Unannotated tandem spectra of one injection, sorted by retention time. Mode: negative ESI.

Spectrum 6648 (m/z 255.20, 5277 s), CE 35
93.02 (rel. 21)
161.12 (rel. 21)
170.90 (rel. 24)
181.22 (rel. 26)
183.20 (rel. 86)
195.30 (rel. 33)
197.07 (rel. 32)
211.25 (rel. 855)
225.27 (rel. 22)
237.15 (rel. 999)
237.98 (rel. 103)
239.22 (rel. 32)

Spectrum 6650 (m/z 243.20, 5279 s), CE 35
119.99 (rel. 39)
130.96 (rel. 41)
144.97 (rel. 37)
155.01 (rel. 52)
181.11 (rel. 178)
183.18 (rel. 141)
184.94 (rel. 63)
197.19 (rel. 855)
199.24 (rel. 435)
200.23 (rel. 297)
202.98 (rel. 59)
206.87 (rel. 81)
211.16 (rel. 128)
213.19 (rel. 130)
223.20 (rel. 80)
224.97 (rel. 874)
225.70 (rel. 999)
227.23 (rel. 199)

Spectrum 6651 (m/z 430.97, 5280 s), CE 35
160.41 (rel. 139)
168.94 (rel. 920)
267.24 (rel. 94)
281.09 (rel. 686)
339.31 (rel. 96)
343.25 (rel. 93)
369.24 (rel. 174)
371.27 (rel. 90)
375.75 (rel. 131)
384.28 (rel. 155)
386.91 (rel. 315)
387.91 (rel. 120)
394.57 (rel. 92)
395.55 (rel. 93)
412.33 (rel. 183)
413.12 (rel. 999)
413.86 (rel. 147)
414.55 (rel. 91)

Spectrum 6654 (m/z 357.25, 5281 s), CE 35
341.35 (rel. 999)
343.25 (rel. 84)

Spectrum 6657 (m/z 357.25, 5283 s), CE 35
341.27 (rel. 999)
343.37 (rel. 51)

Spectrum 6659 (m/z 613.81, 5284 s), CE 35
221.21 (rel. 151)
263.26 (rel. 266)
301.32 (rel. 182)
307.36 (rel. 303)
350.74 (rel. 202)
353.26 (rel. 300)
386.34 (rel. 239)
454.50 (rel. 471)
483.80 (rel. 157)
549.12 (rel. 416)
551.46 (rel. 192)
567.38 (rel. 999)
569.59 (rel. 419)
577.50 (rel. 339)
595.21 (rel. 935)
595.82 (rel. 556)
596.45 (rel. 197)
610.00 (rel. 136)

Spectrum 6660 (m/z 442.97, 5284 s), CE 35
175.87 (rel. 122)
231.05 (rel. 56)
293.10 (rel. 999)
294.17 (rel. 124)
324.15 (rel. 226)
339.34 (rel. 77)
353.24 (rel. 77)
374.16 (rel. 258)
379.10 (rel. 72)
381.45 (rel. 81)
387.48 (rel. 221)
389.34 (rel. 258)
397.73 (rel. 256)
399.07 (rel. 95)
400.58 (rel. 80)
406.28 (rel. 91)
424.27 (rel. 239)
425.34 (rel. 573)

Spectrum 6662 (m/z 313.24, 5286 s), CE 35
182.99 (rel. 31)
185.21 (rel. 51)
197.19 (rel. 399)
199.18 (rel. 323)
211.38 (rel. 28)
213.06 (rel. 53)
241.11 (rel. 28)
249.28 (rel. 68)
251.23 (rel. 251)
253.26 (rel. 229)
265.24 (rel. 72)
267.36 (rel. 128)
269.38 (rel. 250)
270.24 (rel. 26)
277.27 (rel. 33)
285.23 (rel. 41)
295.31 (rel. 999)
297.34 (rel. 87)

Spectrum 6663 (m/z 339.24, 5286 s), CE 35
169.99 (rel. 38)
182.93 (rel. 393)
184.00 (rel. 81)
210.94 (rel. 27)
225.01 (rel. 22)
243.13 (rel. 22)
271.45 (rel. 33)
294.76 (rel. 23)
295.40 (rel. 30)
303.11 (rel. 30)
321.29 (rel. 999)
321.94 (rel. 64)
323.23 (rel. 281)

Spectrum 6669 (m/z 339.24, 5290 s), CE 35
170.05 (rel. 47)
182.96 (rel. 377)
183.96 (rel. 37)
197.12 (rel. 71)
198.16 (rel. 21)
223.42 (rel. 21)
225.07 (rel. 33)
241.24 (rel. 28)
245.38 (rel. 23)
271.38 (rel. 72)
275.45 (rel. 42)
277.24 (rel. 35)
295.10 (rel. 121)
295.85 (rel. 24)
307.20 (rel. 23)
321.27 (rel. 999)
323.34 (rel. 327)
339.33 (rel. 43)

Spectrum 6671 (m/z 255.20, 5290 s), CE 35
97.03 (rel. 36)
99.22 (rel. 38)
143.07 (rel. 40)
152.97 (rel. 31)
170.87 (rel. 22)
183.17 (rel. 216)
185.11 (rel. 26)
192.98 (rel. 41)
195.18 (rel. 61)
211.11 (rel. 999)
225.37 (rel. 25)
226.48 (rel. 28)
235.37 (rel. 28)
237.14 (rel. 818)
238.05 (rel. 80)
239.29 (rel. 31)

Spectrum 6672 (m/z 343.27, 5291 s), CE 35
108.94 (rel. 24)
170.96 (rel. 21)
173.12 (rel. 24)
199.02 (rel. 30)
296.96 (rel. 47)
299.15 (rel. 94)
311.46 (rel. 45)
315.06 (rel. 22)
325.19 (rel. 999)
326.03 (rel. 40)
327.25 (rel. 87)
343.05 (rel. 28)

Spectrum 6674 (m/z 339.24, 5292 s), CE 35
182.99 (rel. 500)
184.04 (rel. 56)
224.92 (rel. 23)
245.46 (rel. 21)
271.28 (rel. 70)
274.56 (rel. 26)
275.46 (rel. 42)
277.21 (rel. 29)
295.26 (rel. 38)
321.25 (rel. 999)
322.11 (rel. 36)
323.33 (rel. 295)
339.44 (rel. 38)

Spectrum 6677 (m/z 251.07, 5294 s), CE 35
80.93 (rel. 48)
84.76 (rel. 79)
94.95 (rel. 139)
167.12 (rel. 75)
178.91 (rel. 55)
181.15 (rel. 95)
183.19 (rel. 150)
195.24 (rel. 540)
197.64 (rel. 44)
205.35 (rel. 92)
207.27 (rel. 318)
209.20 (rel. 999)
215.09 (rel. 123)
223.29 (rel. 128)
232.15 (rel. 44)
233.14 (rel. 480)
237.15 (rel. 42)
251.13 (rel. 551)

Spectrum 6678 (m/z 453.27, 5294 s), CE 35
200.77 (rel. 35)
347.25 (rel. 22)
365.26 (rel. 79)
407.47 (rel. 999)
434.89 (rel. 124)
435.68 (rel. 42)
436.76 (rel. 20)

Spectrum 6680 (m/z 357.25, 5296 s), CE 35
171.00 (rel. 29)
185.17 (rel. 26)
187.09 (rel. 45)
215.24 (rel. 34)
229.34 (rel. 33)
243.31 (rel. 43)
257.17 (rel. 26)
271.24 (rel. 28)
283.38 (rel. 30)
285.17 (rel. 43)
297.34 (rel. 35)
299.36 (rel. 89)
313.16 (rel. 49)
315.43 (rel. 23)
323.27 (rel. 66)
325.15 (rel. 31)
339.25 (rel. 999)
341.35 (rel. 229)

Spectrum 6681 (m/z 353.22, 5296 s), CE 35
171.09 (rel. 21)
259.31 (rel. 75)
277.28 (rel. 47)
291.26 (rel. 20)
307.12 (rel. 27)
308.86 (rel. 76)
317.14 (rel. 54)
335.26 (rel. 999)
336.53 (rel. 29)
337.37 (rel. 312)

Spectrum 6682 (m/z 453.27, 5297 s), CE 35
200.86 (rel. 59)
407.33 (rel. 999)
409.48 (rel. 28)
417.45 (rel. 49)
435.24 (rel. 162)

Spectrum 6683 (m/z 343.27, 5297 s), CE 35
215.29 (rel. 50)
249.24 (rel. 22)
283.04 (rel. 27)
297.33 (rel. 21)
299.31 (rel. 270)
301.44 (rel. 29)
305.08 (rel. 28)
307.17 (rel. 28)
308.09 (rel. 26)
311.23 (rel. 89)
323.25 (rel. 26)
324.69 (rel. 176)
325.30 (rel. 999)
326.43 (rel. 31)
327.23 (rel. 165)

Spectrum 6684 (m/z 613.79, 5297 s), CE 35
244.14 (rel. 261)
313.38 (rel. 267)
337.17 (rel. 439)
349.11 (rel. 316)
396.54 (rel. 637)
404.50 (rel. 238)
409.41 (rel. 626)
495.40 (rel. 327)
499.28 (rel. 406)
516.00 (rel. 237)
545.58 (rel. 479)
551.94 (rel. 281)
554.55 (rel. 398)
571.13 (rel. 299)
577.03 (rel. 530)
578.11 (rel. 276)
595.32 (rel. 999)
596.47 (rel. 919)

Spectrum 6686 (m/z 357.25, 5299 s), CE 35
171.08 (rel. 33)
187.20 (rel. 21)
201.14 (rel. 45)
243.21 (rel. 47)
257.18 (rel. 57)
259.15 (rel. 30)
271.27 (rel. 27)
285.29 (rel. 69)
297.26 (rel. 66)
299.36 (rel. 39)
311.35 (rel. 22)
313.17 (rel. 101)
323.28 (rel. 51)
339.30 (rel. 999)
341.34 (rel. 200)

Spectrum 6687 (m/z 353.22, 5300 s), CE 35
182.99 (rel. 41)
241.31 (rel. 30)
259.30 (rel. 64)
290.93 (rel. 24)
333.34 (rel. 27)
335.33 (rel. 999)
336.30 (rel. 62)
337.26 (rel. 169)

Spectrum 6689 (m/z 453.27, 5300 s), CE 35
372.19 (rel. 21)
381.63 (rel. 23)
407.35 (rel. 999)
408.76 (rel. 55)
409.74 (rel. 59)
417.16 (rel. 23)
435.28 (rel. 136)

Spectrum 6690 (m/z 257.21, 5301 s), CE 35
111.01 (rel. 32)
158.79 (rel. 37)
172.97 (rel. 49)
177.18 (rel. 43)
183.24 (rel. 57)
195.31 (rel. 43)
196.97 (rel. 22)
199.02 (rel. 25)
209.23 (rel. 27)
211.19 (rel. 577)
213.25 (rel. 172)
214.45 (rel. 20)
221.15 (rel. 32)
221.76 (rel. 40)
227.21 (rel. 33)
239.18 (rel. 999)
240.20 (rel. 89)
241.22 (rel. 34)

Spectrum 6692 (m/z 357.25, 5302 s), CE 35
171.13 (rel. 25)
173.03 (rel. 29)
187.04 (rel. 32)
201.18 (rel. 24)
243.12 (rel. 26)
257.38 (rel. 24)
263.29 (rel. 31)
285.29 (rel. 66)
287.37 (rel. 27)
297.26 (rel. 54)
299.32 (rel. 38)
313.30 (rel. 92)
323.34 (rel. 61)
339.25 (rel. 999)
340.28 (rel. 24)
341.31 (rel. 164)

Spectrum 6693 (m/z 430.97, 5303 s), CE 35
168.96 (rel. 461)
173.35 (rel. 116)
281.11 (rel. 806)
303.96 (rel. 107)
305.24 (rel. 175)
321.47 (rel. 177)
334.24 (rel. 123)
344.06 (rel. 136)
370.64 (rel. 133)
372.93 (rel. 197)
385.23 (rel. 256)
395.14 (rel. 138)
410.27 (rel. 141)
411.06 (rel. 173)
412.42 (rel. 999)
413.34 (rel. 630)
414.17 (rel. 228)
415.42 (rel. 120)

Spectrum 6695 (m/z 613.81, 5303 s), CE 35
341.52 (rel. 201)
459.50 (rel. 296)
471.93 (rel. 272)
502.25 (rel. 180)
521.10 (rel. 211)
523.47 (rel. 225)
546.40 (rel. 234)
553.71 (rel. 283)
555.69 (rel. 205)
566.36 (rel. 290)
567.95 (rel. 999)
569.69 (rel. 721)
570.45 (rel. 408)
578.18 (rel. 296)
593.60 (rel. 332)
595.39 (rel. 925)
596.20 (rel. 298)
606.03 (rel. 211)

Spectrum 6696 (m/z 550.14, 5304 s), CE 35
201.91 (rel. 136)
219.78 (rel. 645)
254.90 (rel. 57)
325.95 (rel. 56)
342.00 (rel. 70)
453.22 (rel. 40)
454.24 (rel. 999)
478.42 (rel. 63)
503.68 (rel. 82)
504.58 (rel. 176)
505.21 (rel. 103)
513.76 (rel. 143)
514.55 (rel. 122)
523.89 (rel. 46)
527.29 (rel. 185)
529.78 (rel. 54)
531.81 (rel. 154)
540.61 (rel. 168)

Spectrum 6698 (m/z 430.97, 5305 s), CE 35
169.08 (rel. 371)
264.53 (rel. 294)
280.95 (rel. 650)
343.15 (rel. 87)
351.10 (rel. 103)
359.16 (rel. 203)
367.46 (rel. 254)
372.82 (rel. 117)
385.32 (rel. 999)
386.28 (rel. 476)
387.16 (rel. 557)
394.02 (rel. 94)
395.15 (rel. 139)
400.36 (rel. 321)
412.51 (rel. 174)
413.46 (rel. 280)
415.41 (rel. 686)

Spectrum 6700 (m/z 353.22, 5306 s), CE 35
183.08 (rel. 37)
197.02 (rel. 33)
209.14 (rel. 24)
239.67 (rel. 23)
257.25 (rel. 24)
259.26 (rel. 153)
262.94 (rel. 61)
308.85 (rel. 66)
309.58 (rel. 36)
311.39 (rel. 24)
325.37 (rel. 55)
333.47 (rel. 24)
335.26 (rel. 999)
335.93 (rel. 39)
337.30 (rel. 194)

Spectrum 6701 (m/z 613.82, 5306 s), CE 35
290.54 (rel. 105)
424.33 (rel. 113)
440.43 (rel. 149)
496.91 (rel. 71)
517.40 (rel. 269)
534.08 (rel. 165)
536.04 (rel. 72)
536.96 (rel. 151)
551.57 (rel. 159)
566.99 (rel. 563)
568.08 (rel. 339)
569.40 (rel. 217)
570.24 (rel. 123)
577.24 (rel. 343)
582.75 (rel. 84)
595.48 (rel. 622)
596.37 (rel. 820)
604.57 (rel. 999)

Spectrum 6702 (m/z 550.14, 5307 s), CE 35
201.96 (rel. 186)
219.87 (rel. 614)
263.18 (rel. 67)
334.38 (rel. 43)
392.20 (rel. 52)
454.28 (rel. 999)
466.48 (rel. 49)
476.80 (rel. 35)
487.84 (rel. 49)
504.27 (rel. 225)
505.28 (rel. 160)
506.52 (rel. 142)
514.43 (rel. 397)
530.80 (rel. 133)
532.55 (rel. 546)
533.50 (rel. 66)
535.69 (rel. 35)
542.37 (rel. 136)

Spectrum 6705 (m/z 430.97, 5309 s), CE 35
147.26 (rel. 160)
169.00 (rel. 322)
173.12 (rel. 92)
235.03 (rel. 115)
281.19 (rel. 380)
289.22 (rel. 76)
304.90 (rel. 165)
337.23 (rel. 104)
339.79 (rel. 108)
341.12 (rel. 101)
346.47 (rel. 254)
358.27 (rel. 108)
369.21 (rel. 158)
370.17 (rel. 152)
384.49 (rel. 265)
412.35 (rel. 412)
413.31 (rel. 999)
422.41 (rel. 71)

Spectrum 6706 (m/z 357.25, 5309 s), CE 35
340.82 (rel. 68)
341.42 (rel. 999)
342.20 (rel. 22)
343.21 (rel. 62)

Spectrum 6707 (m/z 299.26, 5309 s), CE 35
183.96 (rel. 31)
205.18 (rel. 52)
219.17 (rel. 38)
225.23 (rel. 47)
227.19 (rel. 120)
237.34 (rel. 75)
238.85 (rel. 180)
253.33 (rel. 408)
254.38 (rel. 137)
255.33 (rel. 345)
256.13 (rel. 30)
262.06 (rel. 155)
263.60 (rel. 150)
266.93 (rel. 48)
280.21 (rel. 50)
281.19 (rel. 999)
281.89 (rel. 61)
283.04 (rel. 351)

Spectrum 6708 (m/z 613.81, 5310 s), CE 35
434.21 (rel. 230)
453.00 (rel. 313)
469.22 (rel. 179)
517.34 (rel. 407)
526.70 (rel. 376)
529.55 (rel. 405)
534.38 (rel. 199)
535.23 (rel. 277)
555.28 (rel. 380)
568.09 (rel. 851)
570.19 (rel. 265)
575.06 (rel. 173)
577.37 (rel. 184)
584.07 (rel. 243)
590.72 (rel. 799)
595.25 (rel. 999)
596.29 (rel. 347)
604.60 (rel. 200)

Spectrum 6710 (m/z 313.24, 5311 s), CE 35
180.98 (rel. 43)
185.06 (rel. 157)
185.89 (rel. 44)
197.26 (rel. 179)
199.12 (rel. 120)
219.34 (rel. 71)
239.38 (rel. 82)
248.88 (rel. 137)
251.25 (rel. 339)
253.28 (rel. 350)
267.34 (rel. 135)
268.70 (rel. 110)
269.31 (rel. 260)
271.35 (rel. 45)
293.41 (rel. 35)
295.10 (rel. 999)
296.72 (rel. 34)
297.34 (rel. 169)

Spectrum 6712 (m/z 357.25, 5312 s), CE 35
297.44 (rel. 35)
315.15 (rel. 31)
341.34 (rel. 999)
342.27 (rel. 26)
343.28 (rel. 115)

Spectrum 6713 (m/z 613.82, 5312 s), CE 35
318.12 (rel. 158)
345.05 (rel. 167)
430.23 (rel. 170)
464.35 (rel. 307)
517.34 (rel. 559)
527.20 (rel. 296)
535.99 (rel. 319)
538.54 (rel. 241)
545.16 (rel. 493)
568.37 (rel. 374)
569.31 (rel. 807)
578.17 (rel. 240)
587.75 (rel. 173)
590.89 (rel. 252)
595.10 (rel. 999)
595.99 (rel. 787)
604.00 (rel. 202)
613.81 (rel. 252)

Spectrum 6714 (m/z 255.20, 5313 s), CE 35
170.97 (rel. 38)
181.15 (rel. 22)
182.70 (rel. 66)
183.32 (rel. 112)
195.13 (rel. 64)
197.13 (rel. 37)
211.24 (rel. 999)
236.56 (rel. 91)
237.19 (rel. 779)
237.82 (rel. 50)

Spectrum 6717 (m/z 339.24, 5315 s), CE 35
169.81 (rel. 21)
183.00 (rel. 561)
183.91 (rel. 70)
197.07 (rel. 74)
225.02 (rel. 26)
267.29 (rel. 22)
275.23 (rel. 27)
295.30 (rel. 42)
297.20 (rel. 32)
301.19 (rel. 28)
321.28 (rel. 999)
322.30 (rel. 22)
323.38 (rel. 178)
339.41 (rel. 26)

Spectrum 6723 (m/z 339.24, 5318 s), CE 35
170.01 (rel. 58)
183.05 (rel. 417)
184.09 (rel. 81)
197.09 (rel. 51)
225.12 (rel. 53)
240.16 (rel. 24)
271.16 (rel. 48)
275.20 (rel. 51)
277.38 (rel. 29)
295.29 (rel. 102)
296.62 (rel. 22)
311.11 (rel. 38)
319.28 (rel. 24)
321.22 (rel. 999)
323.30 (rel. 366)
339.39 (rel. 70)

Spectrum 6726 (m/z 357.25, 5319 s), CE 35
341.31 (rel. 999)
343.25 (rel. 35)

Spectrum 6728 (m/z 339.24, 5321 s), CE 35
143.07 (rel. 28)
183.01 (rel. 708)
184.13 (rel. 92)
197.08 (rel. 119)
211.04 (rel. 22)
212.15 (rel. 25)
239.17 (rel. 32)
245.21 (rel. 30)
251.12 (rel. 27)
275.21 (rel. 23)
277.40 (rel. 24)
295.20 (rel. 109)
297.28 (rel. 31)
311.53 (rel. 33)
321.27 (rel. 999)
322.12 (rel. 35)
323.33 (rel. 536)
339.35 (rel. 71)

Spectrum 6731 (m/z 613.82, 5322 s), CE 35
259.02 (rel. 167)
353.22 (rel. 182)
356.13 (rel. 304)
395.09 (rel. 261)
487.33 (rel. 320)
498.48 (rel. 460)
511.37 (rel. 165)
515.73 (rel. 501)
532.51 (rel. 193)
550.24 (rel. 254)
567.27 (rel. 784)
568.02 (rel. 180)
568.73 (rel. 221)
570.29 (rel. 173)
577.18 (rel. 294)
595.67 (rel. 999)
596.43 (rel. 500)
604.52 (rel. 769)

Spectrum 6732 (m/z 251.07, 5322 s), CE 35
96.98 (rel. 41)
123.15 (rel. 46)
163.15 (rel. 36)
181.10 (rel. 72)
183.21 (rel. 30)
189.12 (rel. 78)
193.18 (rel. 46)
195.29 (rel. 989)
206.99 (rel. 339)
209.22 (rel. 999)
215.20 (rel. 163)
221.00 (rel. 36)
223.16 (rel. 323)
232.20 (rel. 138)
233.39 (rel. 350)
235.39 (rel. 224)
248.34 (rel. 44)
251.27 (rel. 373)

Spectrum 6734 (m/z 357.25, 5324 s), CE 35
187.09 (rel. 40)
199.14 (rel. 34)
201.27 (rel. 29)
215.18 (rel. 22)
241.24 (rel. 29)
243.25 (rel. 35)
255.28 (rel. 39)
269.19 (rel. 23)
271.22 (rel. 30)
283.29 (rel. 31)
285.33 (rel. 67)
297.34 (rel. 33)
311.21 (rel. 27)
313.23 (rel. 59)
314.11 (rel. 25)
323.35 (rel. 55)
339.25 (rel. 999)
341.30 (rel. 195)

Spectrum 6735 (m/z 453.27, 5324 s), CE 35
377.79 (rel. 20)
407.41 (rel. 999)
408.62 (rel. 23)
409.58 (rel. 68)
417.46 (rel. 66)
435.12 (rel. 217)
439.26 (rel. 33)

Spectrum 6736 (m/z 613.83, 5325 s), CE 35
248.05 (rel. 114)
345.45 (rel. 142)
464.46 (rel. 291)
499.12 (rel. 116)
537.43 (rel. 98)
539.04 (rel. 111)
553.97 (rel. 178)
555.40 (rel. 220)
567.45 (rel. 627)
568.77 (rel. 147)
569.83 (rel. 146)
572.77 (rel. 125)
576.12 (rel. 125)
577.93 (rel. 491)
584.36 (rel. 172)
591.96 (rel. 346)
595.50 (rel. 999)
597.89 (rel. 220)

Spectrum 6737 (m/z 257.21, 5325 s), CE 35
74.86 (rel. 23)
92.92 (rel. 20)
195.20 (rel. 96)
197.19 (rel. 57)
199.23 (rel. 25)
211.17 (rel. 277)
213.14 (rel. 164)
221.23 (rel. 73)
229.03 (rel. 24)
230.12 (rel. 58)
237.31 (rel. 87)
239.17 (rel. 999)
241.18 (rel. 47)

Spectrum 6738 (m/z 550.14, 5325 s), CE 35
201.94 (rel. 543)
219.95 (rel. 343)
300.04 (rel. 168)
317.99 (rel. 197)
363.56 (rel. 294)
375.06 (rel. 189)
408.14 (rel. 178)
442.96 (rel. 183)
454.32 (rel. 999)
462.62 (rel. 382)
466.29 (rel. 396)
503.27 (rel. 444)
505.34 (rel. 892)
511.49 (rel. 171)
512.37 (rel. 306)
514.29 (rel. 612)
532.10 (rel. 597)
533.10 (rel. 308)

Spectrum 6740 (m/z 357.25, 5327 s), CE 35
187.12 (rel. 31)
201.19 (rel. 34)
229.11 (rel. 44)
263.32 (rel. 25)
271.27 (rel. 36)
283.27 (rel. 27)
297.24 (rel. 60)
299.32 (rel. 64)
311.27 (rel. 56)
313.10 (rel. 50)
323.40 (rel. 79)
339.31 (rel. 999)
341.28 (rel. 267)

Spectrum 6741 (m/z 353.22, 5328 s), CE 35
184.11 (rel. 27)
259.29 (rel. 51)
297.61 (rel. 23)
309.27 (rel. 60)
335.25 (rel. 999)
336.29 (rel. 58)
337.36 (rel. 160)

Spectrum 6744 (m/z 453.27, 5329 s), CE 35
135.09 (rel. 25)
351.10 (rel. 24)
366.26 (rel. 32)
391.57 (rel. 28)
393.15 (rel. 24)
407.37 (rel. 999)
409.31 (rel. 47)
417.11 (rel. 40)
435.51 (rel. 232)
436.33 (rel. 43)

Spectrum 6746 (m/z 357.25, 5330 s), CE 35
171.03 (rel. 23)
215.24 (rel. 32)
227.16 (rel. 24)
257.36 (rel. 32)
263.26 (rel. 26)
269.12 (rel. 29)
285.29 (rel. 37)
287.20 (rel. 21)
297.43 (rel. 25)
299.42 (rel. 66)
311.45 (rel. 22)
313.24 (rel. 62)
315.32 (rel. 40)
321.25 (rel. 24)
323.32 (rel. 106)
339.27 (rel. 999)
340.16 (rel. 41)
341.41 (rel. 100)

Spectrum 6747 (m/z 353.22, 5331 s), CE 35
183.07 (rel. 31)
241.58 (rel. 26)
259.19 (rel. 128)
285.32 (rel. 28)
293.03 (rel. 21)
297.23 (rel. 33)
309.20 (rel. 44)
311.23 (rel. 36)
325.46 (rel. 49)
335.26 (rel. 999)
336.28 (rel. 37)
337.32 (rel. 144)

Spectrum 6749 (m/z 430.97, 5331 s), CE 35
144.65 (rel. 144)
169.03 (rel. 130)
184.98 (rel. 112)
187.15 (rel. 165)
281.12 (rel. 185)
281.97 (rel. 255)
339.65 (rel. 136)
341.35 (rel. 201)
347.99 (rel. 140)
357.03 (rel. 194)
371.34 (rel. 552)
386.28 (rel. 125)
387.39 (rel. 448)
395.00 (rel. 296)
412.30 (rel. 662)
413.28 (rel. 999)
415.32 (rel. 200)
421.51 (rel. 232)

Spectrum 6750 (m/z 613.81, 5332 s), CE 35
328.43 (rel. 826)
348.29 (rel. 634)
432.23 (rel. 483)
528.38 (rel. 497)
532.33 (rel. 669)
545.11 (rel. 656)
546.14 (rel. 989)
547.42 (rel. 528)
555.63 (rel. 552)
563.78 (rel. 754)
567.13 (rel. 799)
568.14 (rel. 999)
569.28 (rel. 903)
570.41 (rel. 556)
576.40 (rel. 628)
591.42 (rel. 785)
595.29 (rel. 906)
596.50 (rel. 924)

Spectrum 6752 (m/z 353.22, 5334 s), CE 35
259.20 (rel. 120)
291.38 (rel. 35)
307.10 (rel. 25)
309.16 (rel. 63)
310.15 (rel. 21)
311.27 (rel. 84)
317.12 (rel. 28)
335.30 (rel. 999)
336.20 (rel. 25)
337.38 (rel. 211)

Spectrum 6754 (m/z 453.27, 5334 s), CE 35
201.00 (rel. 33)
353.68 (rel. 22)
407.44 (rel. 999)
408.22 (rel. 32)
435.24 (rel. 178)
439.56 (rel. 24)

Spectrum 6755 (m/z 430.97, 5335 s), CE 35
160.87 (rel. 237)
168.94 (rel. 457)
180.13 (rel. 125)
258.99 (rel. 155)
280.98 (rel. 875)
326.20 (rel. 169)
339.31 (rel. 318)
347.40 (rel. 274)
372.24 (rel. 140)
387.20 (rel. 999)
394.34 (rel. 317)
397.42 (rel. 116)
399.44 (rel. 116)
401.39 (rel. 165)
403.97 (rel. 117)
410.90 (rel. 115)
412.44 (rel. 559)
413.31 (rel. 974)

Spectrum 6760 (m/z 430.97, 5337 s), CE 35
168.94 (rel. 409)
220.92 (rel. 117)
281.07 (rel. 262)
283.03 (rel. 149)
299.15 (rel. 107)
325.40 (rel. 90)
339.24 (rel. 106)
340.36 (rel. 128)
344.07 (rel. 111)
346.99 (rel. 96)
386.38 (rel. 356)
387.21 (rel. 751)
394.80 (rel. 255)
403.13 (rel. 144)
412.22 (rel. 348)
413.32 (rel. 999)
415.14 (rel. 152)
423.02 (rel. 149)

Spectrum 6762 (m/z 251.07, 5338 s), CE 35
109.79 (rel. 44)
155.17 (rel. 39)
181.14 (rel. 85)
185.09 (rel. 67)
189.02 (rel. 64)
191.20 (rel. 161)
192.87 (rel. 128)
195.19 (rel. 999)
197.30 (rel. 29)
206.96 (rel. 531)
208.26 (rel. 119)
209.08 (rel. 716)
214.82 (rel. 246)
221.33 (rel. 41)
223.19 (rel. 414)
233.26 (rel. 185)
235.05 (rel. 39)
251.29 (rel. 677)

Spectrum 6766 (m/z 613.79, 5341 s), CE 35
319.21 (rel. 212)
344.35 (rel. 208)
365.31 (rel. 183)
369.54 (rel. 441)
425.93 (rel. 215)
467.63 (rel. 237)
509.73 (rel. 250)
524.46 (rel. 143)
525.82 (rel. 254)
555.07 (rel. 216)
556.66 (rel. 269)
566.97 (rel. 244)
570.32 (rel. 326)
578.39 (rel. 170)
582.34 (rel. 145)
591.86 (rel. 286)
595.12 (rel. 999)
596.23 (rel. 763)

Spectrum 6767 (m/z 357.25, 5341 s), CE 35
341.31 (rel. 999)
343.27 (rel. 59)

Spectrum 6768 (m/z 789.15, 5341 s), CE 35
327.39 (rel. 105)
429.57 (rel. 114)
448.56 (rel. 108)
456.38 (rel. 122)
457.37 (rel. 234)
458.20 (rel. 223)
574.49 (rel. 104)
591.18 (rel. 118)
609.52 (rel. 86)
623.75 (rel. 141)
742.41 (rel. 999)
744.65 (rel. 169)
752.70 (rel. 137)
756.65 (rel. 81)
770.37 (rel. 377)
771.49 (rel. 274)
773.01 (rel. 87)
780.90 (rel. 179)

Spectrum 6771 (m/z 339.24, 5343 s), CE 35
170.02 (rel. 58)
182.96 (rel. 529)
184.02 (rel. 28)
197.41 (rel. 34)
198.91 (rel. 24)
210.99 (rel. 29)
225.14 (rel. 27)
245.23 (rel. 26)
271.22 (rel. 35)
275.39 (rel. 76)
277.48 (rel. 24)
295.15 (rel. 80)
296.33 (rel. 28)
321.29 (rel. 999)
322.27 (rel. 107)
323.31 (rel. 483)
339.38 (rel. 111)

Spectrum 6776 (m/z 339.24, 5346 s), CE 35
170.07 (rel. 23)
183.04 (rel. 593)
183.93 (rel. 109)
184.97 (rel. 20)
197.10 (rel. 89)
197.98 (rel. 21)
225.27 (rel. 35)
235.07 (rel. 22)
240.10 (rel. 20)
245.28 (rel. 24)
251.18 (rel. 22)
271.28 (rel. 53)
277.27 (rel. 37)
295.27 (rel. 107)
321.25 (rel. 999)
322.04 (rel. 75)
323.26 (rel. 359)
339.24 (rel. 80)

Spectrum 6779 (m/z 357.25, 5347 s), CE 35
315.16 (rel. 33)
341.32 (rel. 999)
342.19 (rel. 23)
343.27 (rel. 64)

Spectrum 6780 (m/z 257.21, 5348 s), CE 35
129.15 (rel. 20)
143.95 (rel. 31)
177.28 (rel. 68)
186.22 (rel. 20)
189.38 (rel. 29)
195.21 (rel. 63)
197.36 (rel. 81)
211.24 (rel. 309)
213.21 (rel. 193)
216.03 (rel. 32)
221.06 (rel. 112)
221.97 (rel. 40)
227.12 (rel. 46)
229.02 (rel. 34)
239.24 (rel. 999)
240.15 (rel. 26)
241.21 (rel. 82)

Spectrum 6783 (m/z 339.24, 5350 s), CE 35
183.07 (rel. 563)
183.99 (rel. 68)
197.01 (rel. 80)
198.05 (rel. 22)
226.12 (rel. 37)
271.37 (rel. 90)
275.43 (rel. 22)
277.31 (rel. 46)
295.11 (rel. 82)
311.28 (rel. 58)
319.32 (rel. 23)
321.35 (rel. 999)
322.51 (rel. 40)
323.38 (rel. 438)
339.28 (rel. 58)

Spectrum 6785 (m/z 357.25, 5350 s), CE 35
340.38 (rel. 25)
341.33 (rel. 999)
342.26 (rel. 24)
343.32 (rel. 51)

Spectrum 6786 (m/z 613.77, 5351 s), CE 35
296.11 (rel. 397)
429.14 (rel. 342)
437.41 (rel. 616)
483.60 (rel. 542)
499.75 (rel. 166)
546.01 (rel. 157)
551.96 (rel. 218)
554.30 (rel. 620)
567.07 (rel. 439)
568.06 (rel. 177)
569.33 (rel. 330)
570.24 (rel. 412)
577.70 (rel. 460)
594.40 (rel. 182)
595.69 (rel. 999)
596.52 (rel. 244)
604.12 (rel. 241)
613.97 (rel. 476)

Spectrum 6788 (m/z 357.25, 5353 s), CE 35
171.00 (rel. 24)
215.18 (rel. 35)
229.34 (rel. 34)
241.23 (rel. 29)
243.04 (rel. 61)
257.23 (rel. 33)
263.29 (rel. 25)
271.03 (rel. 41)
271.73 (rel. 35)
287.09 (rel. 28)
297.30 (rel. 50)
299.32 (rel. 62)
311.18 (rel. 32)
313.20 (rel. 60)
321.36 (rel. 31)
323.40 (rel. 58)
339.23 (rel. 999)
341.34 (rel. 234)

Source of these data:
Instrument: LTQ-FT (Thermo Fisher Scientific)
This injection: a blank or control run
Data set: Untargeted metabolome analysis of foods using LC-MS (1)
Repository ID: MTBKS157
